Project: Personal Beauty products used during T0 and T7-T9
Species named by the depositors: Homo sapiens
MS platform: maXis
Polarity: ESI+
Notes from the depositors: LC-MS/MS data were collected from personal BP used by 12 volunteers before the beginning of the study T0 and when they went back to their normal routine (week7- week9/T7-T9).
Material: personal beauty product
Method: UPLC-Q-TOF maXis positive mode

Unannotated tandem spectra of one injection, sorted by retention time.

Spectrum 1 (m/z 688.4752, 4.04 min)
mass = [159.1118, 175.0998, 214.1101, 232.9805, 268.8869, 276.1503, 285.9174, 287.1187, 304.1420, 353.2495, 415.3033, 429.3323, 440.2886, 441.2961, 442.3099, 458.2682, 459.3200, 483.2537, 484.6575, 486.0415, 486.1730, 487.3076, 488.3036, 506.3089, 517.0430, 586.3030, 629.1548, 677.4293];
i = [35, 31, 45, 32, 31, 40, 46, 31, 100, 31, 40, 40, 35, 75, 93, 38, 34, 52, 40, 35, 36, 85, 47, 40, 47, 31, 36, 48];

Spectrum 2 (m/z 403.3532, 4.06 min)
mass = [109.0980, 135.0459, 145.8775, 173.1009, 184.1693, 185.1539, 201.0758, 202.1813, 202.2277, 203.1854, 205.1330, 224.1743, 265.0915, 269.1183, 297.8004, 302.9929, 304.1411, 328.1613, 354.6707, 359.2343, 366.9811, 378.1318, 384.3580, 385.3720, 395.6886, 400.1739, 401.3479];
i = [14, 17, 6, 12, 12, 29, 10, 100, 6, 70, 9, 14, 15, 9, 6, 11, 11, 5, 16, 8, 9, 8, 6, 15, 14, 12, 10];

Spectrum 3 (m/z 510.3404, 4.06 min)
mass = [102.0737, 133.0847, 160.0434, 177.1021, 199.1214, 206.2421, 219.1693, 221.1380, 224.1617, 233.0745, 253.1757, 265.0700, 294.0829, 296.1285, 298.1779, 307.1458, 309.1671, 309.2364, 310.1764, 311.1726, 317.1983, 336.0811, 354.0682, 366.9392, 391.9604, 453.2853, 460.1681, 473.1460];
i = [18, 12, 11, 11, 11, 10, 10, 10, 20, 10, 11, 9, 8, 12, 12, 10, 100, 9, 32, 9, 8, 9, 10, 9, 11, 9, 10, 9];

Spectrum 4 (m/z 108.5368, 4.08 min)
mass = [86.7486, 87.0025, 89.9608, 98.5115, 100.2620, 101.7205, 106.5219];
i = [33, 17, 19, 100, 7, 12, 21];

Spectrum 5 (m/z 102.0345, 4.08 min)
mass = [79.0160, 88.0235, 89.0261, 97.0316];
i = [100, 82, 62, 100];

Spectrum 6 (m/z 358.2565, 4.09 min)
mass = [157.0817, 158.0852, 163.0741, 167.0062, 182.1511, 186.9992, 195.1355, 205.0049, 212.2088, 216.9937, 224.1593, 224.9996, 227.1338, 236.2020, 239.0059, 247.0325, 257.0974, 279.2170, 279.9583, 288.9304, 304.1914, 311.2253, 323.1710, 329.1921];
i = [100, 11, 34, 27, 20, 29, 18, 20, 17, 24, 25, 27, 22, 21, 27, 24, 14, 21, 19, 12, 15, 22, 24, 30];

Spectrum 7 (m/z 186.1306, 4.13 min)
mass = [77.0064, 79.0222, 127.0934, 140.1151, 143.0888, 145.0981, 163.1158, 164.1182, 173.1192, 181.0768, 181.1299, 182.1275, 184.1231, 186.1335];
i = [21, 24, 23, 20, 25, 21, 100, 19, 11, 19, 33, 25, 23, 18];

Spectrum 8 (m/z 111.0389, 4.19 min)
mass = [79.0188, 87.0032, 88.0208, 96.0104, 97.0299, 98.0174, 98.8636, 99.0145, 99.9200, 100.0108, 106.0280];
i = [42, 60, 58, 100, 80, 54, 13, 68, 30, 73, 14];

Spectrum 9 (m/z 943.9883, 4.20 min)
mass = [125.0320, 326.1660, 337.2552, 384.6781, 398.7637, 445.8125, 447.9390, 448.9283, 468.2899, 490.7121, 494.7986, 545.9797, 596.8153, 627.7699, 630.0134, 637.9322, 665.3657, 726.1217, 726.8558, 730.7307, 787.3547, 806.6218, 880.4473, 880.9783, 924.5801, 928.0289, 929.8528, 943.9797];
i = [46, 29, 31, 44, 24, 36, 22, 22, 14, 24, 27, 30, 22, 24, 14, 21, 27, 28, 20, 18, 38, 29, 16, 15, 27, 42, 25, 100];

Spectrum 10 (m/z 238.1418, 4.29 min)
mass = [112.0381, 115.0046, 141.1242, 157.1319, 161.0057, 161.0435, 185.1146, 194.0402, 209.0668, 219.0515, 220.0708, 230.1007, 235.8081, 238.1424];
i = [8, 10, 8, 11, 4, 9, 7, 6, 6, 9, 10, 10, 3, 100];

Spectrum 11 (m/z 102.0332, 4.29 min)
mass = [75.0718, 79.0161, 84.9564, 88.0229, 88.0646, 88.0963, 89.0205, 91.0256, 97.0280];
i = [29, 87, 41, 100, 9, 10, 60, 45, 54];

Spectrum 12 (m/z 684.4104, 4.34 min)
mass = [90.0514, 124.1222, 164.1030, 198.1548, 199.1551, 228.1249, 246.0617, 246.1388, 247.1344, 254.8011, 260.1195, 265.1678, 272.1190, 290.1273, 291.1346, 332.1748, 341.2287, 387.2869, 443.2739, 455.2905, 466.2477, 469.2599, 470.2585, 484.2617, 485.9101, 486.2520, 487.2630, 496.3516];
i = [26, 23, 26, 59, 24, 24, 35, 35, 26, 24, 63, 32, 38, 36, 25, 24, 23, 26, 29, 23, 24, 100, 48, 21, 21, 22, 60, 22];

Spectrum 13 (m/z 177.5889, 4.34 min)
mass = [97.9898, 99.9836, 103.0744, 116.0003, 128.9479, 133.0136, 133.0847, 133.9899, 141.9591, 151.0979, 158.9588, 166.0802];
i = [37, 28, 48, 26, 34, 38, 30, 43, 36, 30, 31, 100];

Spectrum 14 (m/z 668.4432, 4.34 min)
mass = [183.2179, 193.0998, 231.0939, 238.1402, 257.0752, 260.1090, 266.1328, 278.1881, 304.0806, 325.0179, 375.0648, 381.2115, 389.2141, 402.3324, 411.2820, 453.2940, 453.3321, 455.2675, 455.7437, 456.2772, 458.2852, 460.1000, 471.2981, 496.7237, 497.2599, 527.3007, 535.3521, 569.2487];
i = [18, 18, 21, 100, 17, 23, 15, 19, 22, 20, 21, 18, 18, 15, 31, 16, 25, 20, 20, 16, 18, 16, 21, 27, 18, 26, 20, 18];

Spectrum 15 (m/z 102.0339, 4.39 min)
mass = [79.0167, 79.1088, 84.9673, 88.0242, 97.0278, 102.0316];
i = [46, 32, 66, 96, 100, 58];

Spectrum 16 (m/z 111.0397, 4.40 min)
mass = [79.0187, 87.0029, 88.0242, 90.9535, 97.0278, 99.0146, 102.0154, 105.0130, 106.0279];
i = [49, 40, 98, 38, 100, 62, 21, 46, 38];

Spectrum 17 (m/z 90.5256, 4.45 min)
mass = [79.0187, 88.0238, 88.2979];
i = [100, 75, 40];

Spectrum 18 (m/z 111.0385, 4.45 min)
mass = [87.0022, 88.0254, 96.0103, 97.9918, 98.0173, 99.0158, 99.9736];
i = [100, 42, 29, 24, 42, 44, 35];

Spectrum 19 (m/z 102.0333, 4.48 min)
mass = [75.0098, 79.0175, 84.9627, 88.0238, 91.0294, 97.0288, 100.0301];
i = [30, 41, 20, 100, 24, 56, 20];

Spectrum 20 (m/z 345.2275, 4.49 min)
mass = [95.0872, 101.0589, 117.0690, 125.0986, 135.1221, 146.1802, 163.0732, 163.1493, 173.1349, 181.1571, 182.1646, 209.9617, 210.1087, 231.1211, 245.1726, 246.1920, 247.2044, 260.8823, 271.1905, 272.1901, 272.2944, 283.1976, 284.1954, 302.1458, 327.2096, 328.2551, 345.2265];
i = [22, 27, 25, 19, 25, 10, 23, 33, 11, 17, 16, 19, 28, 10, 37, 23, 14, 19, 100, 39, 9, 26, 17, 13, 27, 19, 69];

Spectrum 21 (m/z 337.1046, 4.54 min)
mass = [96.9221, 169.9116, 198.1967, 219.1073, 225.0741, 254.0558, 276.9428, 277.0553, 277.2076, 298.1470, 298.8648, 298.9439, 312.0008, 315.0633, 332.2217, 335.0905, 335.2834, 337.1068];
i = [29, 5, 30, 36, 11, 50, 25, 25, 11, 49, 45, 29, 42, 32, 19, 46, 30, 100];

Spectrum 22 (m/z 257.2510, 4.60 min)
mass = [97.1024, 181.1572, 187.0075, 191.0555, 210.8848, 212.1999, 226.2121, 227.2179, 231.0215, 239.1476];
i = [71, 66, 35, 52, 74, 69, 63, 92, 100, 54];

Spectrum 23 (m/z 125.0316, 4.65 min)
mass = [91.0522, 113.0411];
i = [100, 99];

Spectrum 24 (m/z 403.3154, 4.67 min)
mass = [185.1797, 220.1772, 226.2271, 227.2209, 239.1415, 239.1907, 240.2323, 241.2376, 242.2411, 265.0251, 269.1121, 270.2515, 278.1487, 297.9552, 298.2675, 299.2744, 305.1044, 314.2245, 317.1421, 321.0876, 339.0950, 343.1155, 359.1217, 380.1103, 380.1375, 401.3405];
i = [8, 7, 8, 5, 6, 5, 100, 19, 7, 8, 6, 8, 8, 9, 8, 7, 10, 5, 7, 4, 10, 5, 8, 5, 20, 11];

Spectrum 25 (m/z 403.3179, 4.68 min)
mass = [107.0829, 139.1521, 155.1422, 194.9331, 196.0867, 205.1816, 226.2151, 228.9413, 235.0822, 240.2328, 241.2325, 249.7461, 254.9918, 272.2684, 277.0093, 321.0888, 325.1902, 333.1032, 336.9531, 341.0490, 343.1044, 358.1014, 361.7372, 377.1239, 380.1219, 381.7982, 382.1595, 403.3145];
i = [24, 19, 14, 19, 15, 19, 23, 14, 14, 100, 42, 15, 15, 13, 16, 14, 13, 25, 13, 15, 15, 18, 25, 13, 13, 14, 17, 41];

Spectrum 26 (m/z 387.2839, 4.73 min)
mass = [129.1037, 171.0356, 183.1695, 210.9539, 240.2311, 241.2316, 241.2734, 244.0730, 250.0413, 250.0696, 283.1642, 285.0474, 329.0227, 330.9440, 353.2234, 359.1439, 359.2456, 369.9004, 385.2200, 385.3097, 387.2896];
i = [21, 15, 10, 13, 100, 17, 12, 10, 5, 20, 22, 12, 12, 31, 19, 12, 16, 12, 13, 16, 34];

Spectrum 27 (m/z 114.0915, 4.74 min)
mass = [87.0897, 114.0910];
i = [13, 100];

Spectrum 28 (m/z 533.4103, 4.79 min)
mass = [134.9098, 155.1001, 212.1338, 217.1463, 240.2327, 240.2707, 241.2360, 242.9378, 252.1599, 278.1852, 286.1799, 337.2535, 354.2893, 355.2665, 362.2678, 362.7715, 374.2763, 381.2430, 382.2444, 399.2543, 400.2579, 400.2936, 405.2090, 417.2597, 484.3078, 485.3062, 502.3286, 533.4120];
i = [11, 9, 8, 11, 100, 9, 17, 9, 8, 10, 12, 23, 12, 8, 19, 19, 8, 28, 12, 29, 15, 8, 10, 8, 12, 11, 12, 82];

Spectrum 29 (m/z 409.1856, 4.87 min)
mass = [87.0414, 106.0627, 173.0512, 191.0635, 199.1775, 237.0644, 271.0164, 273.1874, 306.2440, 329.1957, 329.2316, 329.7984, 331.1066, 332.3413, 367.0649, 388.2067, 390.2422, 405.7289];
i = [39, 44, 51, 42, 39, 34, 26, 42, 28, 33, 100, 6, 17, 17, 31, 22, 53, 4];

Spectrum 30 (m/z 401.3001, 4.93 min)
mass = [95.0950, 96.9594, 157.8355, 172.1320, 173.0804, 174.0649, 174.2250, 240.2309, 242.1421, 254.1967, 254.2483, 254.2818, 254.3160, 255.2506, 256.2568, 296.2349, 314.1680, 316.1833, 332.1713, 401.3005];
i = [13, 10, 7, 12, 13, 8, 5, 10, 10, 14, 100, 13, 8, 48, 7, 11, 9, 9, 14, 6];

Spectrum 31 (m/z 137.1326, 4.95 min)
mass = [78.0796, 81.0687, 93.0780, 95.0830, 117.0217, 137.1305];
i = [7, 47, 29, 23, 28, 100];

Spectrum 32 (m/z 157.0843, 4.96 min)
mass = [111.9677, 139.1168, 157.0842];
i = [14, 27, 100];

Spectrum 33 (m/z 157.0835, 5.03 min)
mass = [97.9897, 115.0280, 135.0574, 137.0562, 137.1191, 145.0813, 157.0840];
i = [20, 22, 23, 21, 4, 24, 100];

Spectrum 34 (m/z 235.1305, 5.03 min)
mass = [97.9405, 137.0609, 153.9433, 193.1217, 201.1603, 203.1219, 209.0724, 211.1270, 213.0059, 217.1020, 217.1518, 219.1696, 235.1293];
i = [19, 25, 23, 28, 29, 20, 24, 19, 16, 26, 9, 23, 100];

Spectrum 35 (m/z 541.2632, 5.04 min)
mass = [89.0568, 124.0844, 157.0844, 195.0771, 227.9283, 240.2368, 242.2098, 249.9845, 281.1903, 336.1028, 339.9553, 342.9308, 357.9390, 378.9323, 386.4771, 390.1753, 419.4986, 421.1738, 461.3119, 462.2556, 462.3026, 473.0377, 493.1232, 498.5060, 499.0743, 504.3065, 507.5081, 510.0282];
i = [42, 23, 26, 34, 27, 38, 39, 27, 32, 34, 36, 25, 28, 34, 36, 27, 41, 46, 100, 30, 36, 28, 23, 30, 39, 29, 57, 39];

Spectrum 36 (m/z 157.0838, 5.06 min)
mass = [138.9082, 146.0384, 157.0854];
i = [21, 31, 100];

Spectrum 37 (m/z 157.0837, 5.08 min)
mass = [100.2402, 144.9856, 157.0841];
i = [21, 12, 100];

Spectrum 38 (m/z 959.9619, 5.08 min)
mass = [157.0820, 180.8174, 234.1441, 262.2391, 265.1187, 303.2422, 329.2463, 359.0497, 365.2787, 499.1635, 539.2783, 569.8606, 583.0582, 595.5624, 651.2819, 661.2946, 665.7549, 678.7234, 681.1962, 705.1782, 716.6754, 725.4034, 805.4470, 812.0222, 912.8712, 921.9938, 955.4813, 958.0024];
i = [56, 100, 96, 72, 54, 36, 46, 58, 70, 87, 56, 58, 58, 42, 41, 41, 41, 69, 51, 67, 53, 41, 46, 53, 46, 44, 46, 73];

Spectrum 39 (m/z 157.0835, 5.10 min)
mass = [113.0346, 115.0067, 133.0526, 141.0084, 145.0766, 147.0564, 157.0847];
i = [10, 11, 15, 13, 10, 8, 100];

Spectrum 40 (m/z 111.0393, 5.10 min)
mass = [79.0169, 87.0136, 88.0254, 90.0042, 93.8698, 99.0119];
i = [77, 38, 37, 36, 14, 100];

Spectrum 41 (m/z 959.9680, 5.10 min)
mass = [226.2239, 265.1413, 268.8412, 338.0923, 362.0280, 365.2858, 465.3557, 476.0521, 542.5980, 563.8541, 570.8339, 574.7783, 622.8328, 624.2178, 641.0585, 659.2460, 678.1433, 691.1686, 696.3211, 711.2411, 716.4092, 744.1672, 814.8968, 842.7573, 867.0072, 958.1069, 958.4516, 959.9671];
i = [57, 37, 35, 42, 37, 45, 30, 36, 46, 35, 20, 21, 29, 41, 22, 44, 34, 56, 38, 38, 27, 38, 20, 39, 33, 28, 24, 100];

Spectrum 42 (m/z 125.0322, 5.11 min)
mass = [89.9401, 97.0063, 104.0313, 105.9317, 125.0297];
i = [69, 64, 59, 31, 100];

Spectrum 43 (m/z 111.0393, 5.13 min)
mass = [79.0169, 88.0242, 96.0122, 97.0298, 99.0138, 99.8961, 100.0280, 107.0169, 111.0356];
i = [41, 41, 56, 44, 100, 20, 27, 13, 19];

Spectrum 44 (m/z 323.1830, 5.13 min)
mass = [133.0962, 140.0363, 158.9638, 197.1263, 219.1721, 245.0772, 245.2111, 263.0833, 266.0582, 281.1138, 281.1605, 281.2372, 281.9711, 287.0345, 289.1772, 290.1720, 299.8797, 304.1742, 309.2469, 318.1516, 321.1585, 323.1872];
i = [30, 30, 33, 27, 30, 28, 46, 23, 21, 33, 35, 12, 34, 27, 25, 29, 10, 23, 54, 20, 16, 100];

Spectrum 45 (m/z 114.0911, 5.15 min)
mass = [104.0151, 114.0917];
i = [15, 100];

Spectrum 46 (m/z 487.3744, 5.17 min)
mass = [90.0551, 155.1416, 244.1917, 245.1926];
i = [33, 6, 100, 16];

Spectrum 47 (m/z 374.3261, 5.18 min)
mass = [114.1002, 133.0984, 155.1469, 181.9472, 204.9422, 207.1395, 229.2057, 240.2214, 274.1641, 274.1871, 297.1042, 320.2941, 321.1690, 335.0904, 338.3104, 339.3085, 341.1697, 343.1591, 352.0957, 353.1111, 355.1088, 356.3210, 357.3195, 371.1860, 371.8566, 372.8041, 374.3279];
i = [43, 46, 42, 31, 27, 32, 40, 49, 39, 18, 43, 30, 37, 33, 57, 27, 30, 33, 35, 23, 38, 100, 50, 30, 11, 22, 23];

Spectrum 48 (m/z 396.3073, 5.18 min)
mass = [137.1308, 153.0640, 234.0132, 245.0958, 256.1642, 275.1327, 314.2134, 332.1492, 338.2091, 339.1567, 379.2691, 396.3053];
i = [35, 24, 19, 38, 34, 22, 21, 22, 21, 31, 27, 100];

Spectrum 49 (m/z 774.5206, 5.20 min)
mass = [224.1236, 229.0161, 238.1430, 244.1909, 266.1780, 288.1554, 289.1600, 290.1617, 302.0385, 302.3080, 467.4334, 472.3418, 474.2795, 493.2777, 511.3221, 526.3254, 527.3688, 529.0868, 529.3109, 530.8030, 531.3345, 532.3391, 533.3306, 563.2167, 563.3016, 565.3040, 624.4857, 685.8735];
i = [6, 7, 5, 5, 6, 100, 17, 13, 6, 5, 5, 5, 7, 8, 7, 6, 5, 5, 5, 6, 43, 17, 8, 5, 6, 5, 6, 7];

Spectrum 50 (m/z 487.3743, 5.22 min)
mass = [85.1030, 90.0548, 97.0984, 155.1445, 164.1004, 191.0306, 226.1821, 243.1174, 244.0171, 244.1914, 245.1942, 246.2177, 248.1274, 256.1484, 266.1588, 288.1538, 292.1769, 294.9291, 359.1778, 385.0756, 418.1076, 437.7975, 446.2950, 470.0895];
i = [13, 62, 7, 24, 13, 11, 10, 8, 7, 100, 46, 10, 12, 12, 10, 8, 11, 11, 7, 13, 9, 14, 11, 10];

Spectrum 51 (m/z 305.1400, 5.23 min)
mass = [107.0684, 139.1051, 146.9913, 151.1101, 162.9894, 183.1722, 225.1820, 226.1902, 227.1428, 233.0625, 233.2142, 246.1990, 260.1732, 266.1750, 269.1771, 271.0460, 285.2522, 291.0701, 303.2907];
i = [26, 10, 13, 17, 16, 19, 100, 33, 8, 14, 9, 16, 15, 19, 18, 11, 23, 14, 8];
